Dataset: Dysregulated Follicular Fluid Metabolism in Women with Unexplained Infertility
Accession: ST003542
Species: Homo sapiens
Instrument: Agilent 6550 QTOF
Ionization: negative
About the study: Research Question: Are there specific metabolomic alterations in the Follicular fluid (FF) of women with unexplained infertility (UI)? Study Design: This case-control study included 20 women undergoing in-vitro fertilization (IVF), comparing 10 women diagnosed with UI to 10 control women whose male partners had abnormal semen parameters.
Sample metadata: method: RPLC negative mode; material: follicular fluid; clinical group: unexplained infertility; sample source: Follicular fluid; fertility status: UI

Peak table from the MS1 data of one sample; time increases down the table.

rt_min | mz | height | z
9.93 | 417.2387 | 2.4e3 | -
9.93 | 438.9885 | 2.4e3 | -
9.93 | 751.0162 | 2.4e3 | -
9.93 | 777.0147 | 2.3e3 | -
9.93 | 278.9896 | 2.3e3 | -
9.93 | 839.0229 | 2.3e3 | -
9.93 | 877.0260 | 2.3e3 | -
9.93 | 765.0169 | 2.2e3 | -
9.93 | 823.0150 | 2.1e3 | -
9.93 | 905.0321 | 2.0e3 | -
9.93 | 869.0278 | 2.0e3 | -
9.93 | 507.3658 | 1.9e3 | -
9.93 | 571.3603 | 1.6e3 | -
9.99 | 883.0228 | 2.5e3 | -
9.99 | 653.2976 | 2.5e3 | -
9.99 | 845.0208 | 2.4e3 | -
9.99 | 821.0173 | 2.4e3 | -
9.99 | 522.3540 | 2.2e3 | -
9.99 | 835.0220 | 2.1e3 | -
9.99 | 921.0317 | 2.0e3 | -
9.99 | 471.0012 | 1.9e3 | -
9.99 | 308.9964 | 1.8e3 | -
10.07 | 833.0191 | 2.5e3 | -
10.07 | 929.0276 | 2.4e3 | -
10.07 | 793.0156 | 2.4e3 | -
10.07 | 903.0270 | 2.4e3 | -
10.07 | 863.0211 | 2.3e3 | -
10.07 | 893.0191 | 2.2e3 | -
10.07 | 825.0162 | 2.2e3 | -
10.07 | 587.3521 | 2.2e3 | -
10.07 | 919.0204 | 2.1e3 | -
10.07 | 861.0284 | 2.1e3 | -
10.07 | 891.0246 | 2.0e3 | -
10.07 | 841.0267 | 2.0e3 | -
10.07 | 268.9952 | 1.8e3 | -
10.14 | 837.0159 | 2.4e3 | -
10.14 | 911.0245 | 2.4e3 | -
10.14 | 915.0255 | 2.4e3 | -
10.14 | 925.0247 | 2.4e3 | -
10.14 | 961.0294 | 2.3e3 | -
10.14 | 819.0118 | 2.3e3 | -
10.14 | 853.0145 | 2.3e3 | -
10.14 | 889.0196 | 2.3e3 | -
10.14 | 927.0286 | 2.3e3 | -
10.14 | 949.0266 | 2.3e3 | -
10.14 | 897.0258 | 2.2e3 | -
10.14 | 913.0218 | 2.2e3 | -
10.14 | 939.0288 | 2.2e3 | -
10.14 | 895.0236 | 2.2e3 | -
10.14 | 957.0321 | 2.2e3 | -
10.14 | 983.0235 | 2.1e3 | -
10.14 | 955.0321 | 2.1e3 | -
10.14 | 867.0164 | 2.1e3 | -
10.14 | 967.0312 | 2.0e3 | -
10.14 | 881.0243 | 2.0e3 | -
10.14 | 332.9902 | 1.9e3 | -
10.14 | 306.9926 | 1.8e3 | -
10.14 | 168.8348 | 1.8e3 | -
10.14 | 995.0257 | 1.8e3 | -
10.23 | 546.8404 | 2.8e3 | -
10.23 | 931.0196 | 2.4e3 | -
10.23 | 991.0319 | 2.4e3 | -
10.23 | 943.0235 | 2.4e3 | -
10.23 | 987.0311 | 2.4e3 | -
10.23 | 969.0266 | 2.3e3 | -
10.23 | 963.0248 | 2.2e3 | -
10.23 | 979.0271 | 2.2e3 | -
10.23 | 997.0290 | 2.2e3 | -
10.23 | 965.0272 | 2.2e3 | -
10.23 | 959.0258 | 2.1e3 | -
10.23 | 941.0252 | 2.1e3 | -
10.23 | 905.0191 | 2.1e3 | -
10.23 | 589.0081 | 2.1e3 | -
10.23 | 973.0239 | 2.1e3 | -
10.23 | 935.0242 | 2.1e3 | -
10.23 | 350.9979 | 2.0e3 | -
10.23 | 937.0189 | 2.0e3 | -
10.23 | 975.0339 | 1.9e3 | -
10.23 | 985.0226 | 1.9e3 | -
10.30 | 463.0014 | 2.4e3 | -
10.30 | 951.0228 | 2.3e3 | -
10.30 | 977.0253 | 2.3e3 | -
10.30 | 196.8102 | 2.0e3 | -
10.30 | 364.9981 | 2.0e3 | -
10.40 | 198.8072 | 2.5e3 | -
10.40 | 574.8088 | 2.2e3 | -
10.40 | 132.8850 | 2.2e3 | -
10.49 | 332.9937 | 1.9e3 | -
10.49 | 344.9878 | 1.8e3 | -
10.49 | 975.0160 | 1.7e3 | -
10.59 | 613.4479 | 2.6e3 | -
10.59 | 299.0120 | 1.6e3 | -
10.74 | 588.9582 | 2.4e3 | -
10.81 | 808.5205 | 2.7e3 | -
10.81 | 689.0153 | 2.3e3 | -
10.81 | 246.9973 | 2.1e3 | -
10.81 | 376.9987 | 2.0e3 | -
10.81 | 153.8676 | 2.0e3 | -
10.81 | 414.9937 | 2.0e3 | -
10.81 | 283.0003 | 1.6e3 | -
10.88 | 716.5212 | 2.6e3 | -
10.88 | 627.0089 | 2.5e3 | -
10.88 | 488.9866 | 2.2e3 | -
10.88 | 700.5238 | 2.2e3 | -
10.88 | 709.0177 | 1.9e3 | -
10.88 | 288.9976 | 1.6e3 | -
10.94 | 789.5513 | 2.0e3 | -
10.94 | 420.9991 | 1.9e3 | -
11.01 | 716.5847 | 2.7e3 | -
11.01 | 479.3546 | 2.5e3 | -
11.01 | 589.0083 | 1.9e3 | -
11.16 | 700.5993 | 2.5e3 | -
11.16 | 881.5174 | 2.3e3 | -
11.16 | 866.5410 | 2.3e3 | -
11.16 | 718.6068 | 1.9e3 | -
11.25 | 218.0299 | 1.5e3 | -
11.34 | 902.5162 | 2.5e3 | -
11.43 | 880.5228 | 2.6e3 | -
11.43 | 904.5227 | 2.5e3 | -
11.43 | 911.5590 | 2.2e3 | -
11.43 | 769.6212 | 2.1e3 | -
11.43 | 880.5969 | 1.9e3 | -
11.50 | 829.6364 | 2.6e3 | -
11.50 | 858.6058 | 2.3e3 | -
11.50 | 260.9942 | 1.8e3 | -
11.50 | 270.9870 | 1.7e3 | -
11.57 | 488.9930 | 2.8e3 | -
11.57 | 771.6358 | 2.1e3 | -
11.57 | 903.5780 | 2.1e3 | -
11.57 | 765.0209 | 2.0e3 | -
11.64 | 298.9960 | 2.5e3 | -
11.64 | 270.9803 | 2.0e3 | -
11.73 | 639.0145 | 2.4e3 | -
11.73 | 229.0066 | 2.2e3 | -
11.78 | 395.0004 | 2.5e3 | -
11.78 | 837.6430 | 2.3e3 | -
11.82 | 683.0093 | 2.5e3 | -
11.82 | 205.8380 | 2.3e3 | -
11.82 | 231.0052 | 2.1e3 | -
11.82 | 256.9945 | 1.9e3 | -
11.82 | 989.0212 | 1.7e3 | -
11.82 | 931.0231 | 1.6e3 | -
11.86 | 689.0032 | 2.5e3 | -
11.86 | 207.8352 | 2.3e3 | -
11.86 | 226.9949 | 2.1e3 | -
11.88 | 739.0168 | 2.5e3 | -
11.88 | 262.9950 | 2.4e3 | -
11.88 | 927.0287 | 1.6e3 | -
11.88 | 893.5983 | 1.3e3 | -
11.90 | 282.9999 | 2.6e3 | -
11.90 | 963.5574 | 2.3e3 | 1
11.90 | 210.9970 | 2.2e3 | -
11.90 | 912.6530 | 1.3e3 | -
11.94 | 299.0126 | 2.8e3 | -
11.94 | 273.0143 | 1.7e3 | -
11.98 | 667.0150 | 2.4e3 | -
11.98 | 793.0152 | 2.1e3 | -
11.98 | 910.6237 | 2.0e3 | -
11.98 | 238.9934 | 1.8e3 | -
11.98 | 212.9968 | 1.7e3 | -
12.05 | 174.9988 | 1.5e3 | -
12.07 | 988.7735 | 1.7e3 | -
12.12 | 198.9965 | 2.1e3 | -
12.12 | 995.0161 | 1.5e3 | -
12.18 | 967.5699 | 2.1e3 | -
12.18 | 203.7981 | 1.8e3 | -
12.22 | 187.8711 | 2.5e3 | -
12.28 | 272.9948 | 2.7e3 | -
12.28 | 228.8845 | 2.0e3 | -
12.28 | 580.8025 | 2.0e3 | -
12.37 | 251.0913 | 1.9e3 | -
12.39 | 510.8828 | 2.5e3 | -
12.39 | 381.2782 | 2.3e3 | -
12.39 | 474.9268 | 1.4e3 | -
12.41 | 231.8784 | 2.1e3 | -
12.41 | 512.8802 | 1.4e3 | -
12.42 | 162.0188 | 1.8e3 | -
12.42 | 508.3397 | 1.4e3 | -
12.48 | 578.8049 | 2.8e3 | -
12.48 | 574.8103 | 1.8e3 | -
12.49 | 737.5345 | 2.1e3 | -
12.49 | 165.0166 | 1.6e3 | -
12.53 | 546.8405 | 2.5e3 | -
12.53 | 223.0201 | 2.5e3 | -
12.53 | 191.0149 | 2.3e3 | -
12.55 | 669.4581 | 1.7e3 | -
12.56 | 628.5603 | 2.3e3 | -
12.61 | 629.5576 | 2.2e3 | -
12.68 | 821.5662 | 2.3e3 | -
12.69 | 158.9875 | 2.3e3 | -
12.73 | 379.0811 | 2.4e3 | -
12.73 | 845.5673 | 1.9e3 | -
12.73 | 817.5334 | 1.7e3 | -
12.73 | 795.5392 | 1.6e3 | -
12.75 | 195.0043 | 2.0e3 | -
12.76 | 939.0151 | 2.3e3 | -
12.78 | 215.0307 | 1.6e3 | -
12.84 | 174.9989 | 2.4e3 | -
12.94 | 326.0253 | 1.8e3 | -
12.96 | 239.0121 | 2.0e3 | -
